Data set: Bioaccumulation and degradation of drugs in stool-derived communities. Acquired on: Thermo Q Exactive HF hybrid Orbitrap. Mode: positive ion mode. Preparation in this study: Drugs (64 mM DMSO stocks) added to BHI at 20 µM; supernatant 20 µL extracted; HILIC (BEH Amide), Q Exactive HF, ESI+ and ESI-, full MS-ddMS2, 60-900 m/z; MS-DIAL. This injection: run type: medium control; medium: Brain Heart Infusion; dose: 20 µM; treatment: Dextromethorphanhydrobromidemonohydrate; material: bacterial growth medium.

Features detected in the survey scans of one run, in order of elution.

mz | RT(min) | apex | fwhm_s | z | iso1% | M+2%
474.2350 | 2.24 | 7.7e5 | 2 | 1 | 37 | -
338.0501 | 2.24 | 6.3e5 | 2 | - | - | -
334.1398 | 2.24 | 5.7e5 | 2 | - | - | -
446.0541 | 2.24 | 5.1e5 | 2 | - | - | -
444.0571 | 2.24 | 4.5e5 | 2 | - | - | -
707.0754 | 2.24 | 4.1e5 | 2 | - | - | -
499.0573 | 2.24 | 3.5e5 | 2 | - | - | -
288.1347 | 2.24 | 3.4e5 | 2 | - | - | -
132.0656 | 2.25 | 2.6e6 | 2 | - | - | -
146.0812 | 2.25 | 1.5e6 | 2 | - | - | -
279.0978 | 2.25 | 1.4e6 | 3 | 1 | 15 | -
229.0833 | 2.25 | 8.0e5 | 2 | - | - | -
719.0578 | 2.25 | 6.3e5 | 2 | - | - | -
340.0475 | 2.25 | 4.5e5 | 2 | - | - | -
336.0536 | 2.25 | 3.5e5 | 2 | - | - | -
202.0823 | 2.25 | 3.1e6 | 2 | - | - | -
160.1081 | 2.25 | 2.9e6 | 2 | - | - | -
247.1079 | 2.25 | 2.2e6 | 2 | - | - | -
185.0556 | 2.25 | 1.2e6 | 2 | - | - | -
157.1085 | 2.25 | 1.1e6 | 3 | - | - | -
63.7904 | 2.25 | 1.0e6 | 2 | - | - | -
213.0867 | 2.25 | 7.0e5 | 2 | - | - | -
332.1274 | 2.25 | 6.5e5 | 2 | - | - | -
496.2761 | 2.25 | 4.7e5 | 2 | - | - | -
380.2181 | 2.25 | 3.7e5 | 3 | - | - | -
375.1912 | 2.26 | 1.6e6 | 2 | - | - | -
490.2761 | 2.26 | 1.4e6 | 4 | - | - | -
336.1919 | 2.26 | 1.3e6 | 3 | - | - | -
159.1241 | 2.26 | 1.2e6 | 2 | - | - | -
84.9117 | 2.26 | 9.8e5 | 3 | - | - | -
371.1927 | 2.26 | 8.7e5 | 2 | - | - | -
427.2069 | 2.26 | 6.0e5 | 3 | - | - | -
237.1346 | 2.26 | 5.5e5 | 2 | - | - | -
321.1558 | 2.26 | 5.3e5 | 2 | - | - | -
288.1560 | 2.26 | 5.1e5 | 2 | - | - | -
130.0500 | 2.26 | 4.9e5 | 6 | - | - | -
86.9091 | 2.26 | 4.1e5 | 2 | - | - | -
141.1023 | 2.27 | 4.1e6 | 2 | - | - | -
227.1391 | 2.27 | 4.0e6 | 2 | 1 | 10 | -
216.0979 | 2.27 | 3.1e6 | 3 | - | - | -
